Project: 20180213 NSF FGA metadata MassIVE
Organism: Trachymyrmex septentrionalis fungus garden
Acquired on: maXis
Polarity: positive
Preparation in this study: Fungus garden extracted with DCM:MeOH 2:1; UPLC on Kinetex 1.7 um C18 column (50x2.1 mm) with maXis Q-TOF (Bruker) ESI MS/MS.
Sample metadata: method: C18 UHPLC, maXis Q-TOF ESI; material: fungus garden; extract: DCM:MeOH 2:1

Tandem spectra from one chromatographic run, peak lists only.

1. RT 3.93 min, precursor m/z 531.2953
531.2990 100;
457.2829 50;
457.3068 45;
203.1151 40;
431.2506 39;
161.1317 38;
121.0628 36;
403.2657 30;
485.2938 30;
499.3112 28;
515.2562 26;
487.2996 26;
458.3010 24;
529.3047 24;
145.0992 23;
249.1429 23;
275.1385 20;
517.7784 20;
189.0891 20;
201.1424 20;
235.1056 20;
184.1101 19

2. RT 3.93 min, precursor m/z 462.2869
462.2831 100;
283.1334 11;
123.0995 10;
135.0707 10;
268.0385 9;
139.8618 9;
431.0921 9;
337.1829 9;
350.2313 9;
174.1249 8;
186.0960 8;
287.1612 8;
161.1288 8;
131.0854 8;
189.0896 8;
263.1439 8;
351.2213 8;
385.1017 8;
157.0989 8;
371.0872 7;
343.1244 7;
165.0906 7

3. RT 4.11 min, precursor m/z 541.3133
541.3154 100;
208.0546 6;
487.2569 6;
299.1479 5;
443.3025 5;
251.0252 5;
332.0661 4;
247.0600 4;
313.1813 4;
355.0668 4;
457.2369 4;
281.1300 4;
438.2985 4;
511.3004 4;
206.1261 4;
227.1327 4;
373.2677 4;
394.1960 4;
95.0870 4;
250.1710 4;
303.0490 4;
206.1694 4

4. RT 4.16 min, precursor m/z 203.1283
185.0404 100;
186.0456 45;
187.0450 17;
109.0088 13;
183.9819 10;
184.0339 10;
127.0135 8;
134.0207 8;
170.8868 8;
197.0492 8;
188.0626 7;
152.0592 7

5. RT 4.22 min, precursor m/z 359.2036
177.0870 100;
207.0980 23;
222.1182 15;
157.0647 14;
180.0665 14;
178.0969 13;
277.9873 13;
263.1948 13;
232.1120 13;
194.0932 13;
271.9380 13;
132.0840 12;
253.1432 12;
105.0321 12;
109.0265 11;
109.0619 11;
198.0192 11;
209.1148 11;
130.1253 10;
243.1453 10;
171.0009 10;
226.9051 10

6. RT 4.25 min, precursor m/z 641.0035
602.0286 100;
184.0719 48;
605.8000 21;
460.2572 20;
589.3012 19;
609.3390 18;
427.1312 18;
637.3947 18;
500.5239 17;
472.1912 16;
482.2523 16;
161.1000 16;
253.1042 16;
610.1874 16;
623.0267 16;
482.0428 16;
603.2724 16;
320.9804 15;
540.0152 15;
594.2819 15;
131.0099 15;
574.6378 15

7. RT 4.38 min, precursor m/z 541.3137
497.3253 100;
498.3210 25;
539.2811 16;
139.0746 15;
541.3090 12;
403.2816 11;
215.1083 9;
145.0641 7;
288.2088 7;
311.0936 7;
148.0862 7;
288.1630 7;
202.1193 7;
431.0922 7;
255.0613 7;
303.0209 7;
461.2549 7;
418.0939 6;
225.1693 6;
270.1616 6;
451.2385 6;
517.3043 6

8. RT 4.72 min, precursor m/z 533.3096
469.2931 100;
184.0729 82;
485.2877 58;
397.2346 41;
470.2982 30;
423.2946 23;
205.0818 23;
531.3307 22;
187.1451 22;
161.0963 22;
467.2738 22;
437.2472 21;
341.1423 21;
486.2883 20;
377.2884 19;
516.2988 18;
468.2801 17;
471.3040 17;
145.1025 17;
379.2400 16;
414.2531 16;
497.2943 16

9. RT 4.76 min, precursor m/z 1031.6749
527.3329 100;
528.3261 23;
529.3483 11;
515.3383 9;
526.3068 9;
513.3187 9;
528.3778 9;
950.2512 8;
530.3481 7;
435.2868 6;
512.2902 6;
516.3304 6;
278.2151 6;
486.2975 6;
509.3047 6;
357.1088 5;
964.3352 5;
782.2805 5;
155.1065 5;
651.2343 5;
213.1252 5;
661.2703 5

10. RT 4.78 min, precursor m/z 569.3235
527.3344 100;
528.3361 37;
205.1576 34;
203.1773 31;
187.1455 29;
201.1608 28;
202.1691 23;
219.1561 19;
533.3394 18;
186.0892 16;
407.3339 15;
491.6676 14;
185.1504 14;
247.1658 14;
197.0227 14;
223.1407 14;
184.0749 13;
566.4420 13;
174.1360 13;
206.1700 13;
557.2722 13;
233.1476 12

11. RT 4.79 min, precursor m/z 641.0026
602.0300 100;
184.0719 67;
639.3740 37;
401.2320 32;
164.0680 28;
108.0730 26;
555.2308 25;
187.1075 25;
606.3234 25;
175.1538 22;
392.1137 22;
404.7173 22;
641.0087 21;
227.0792 21;
590.3018 21;
553.1817 21;
367.0520 20;
499.2724 20;
420.2569 19;
208.0646 19;
452.2901 19;
576.2950 18

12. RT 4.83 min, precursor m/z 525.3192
525.3187 100;
184.0742 62;
133.0997 14;
135.0775 13;
277.2120 13;
320.2089 12;
215.0708 12;
266.0685 11;
475.2491 11;
171.1119 11;
407.3209 11;
207.1810 10;
221.1548 10;
257.2216 10;
149.1313 10;
317.2513 9;
138.0866 9;
229.1133 9;
384.2357 9;
219.1442 9;
288.1923 9;
412.1616 9
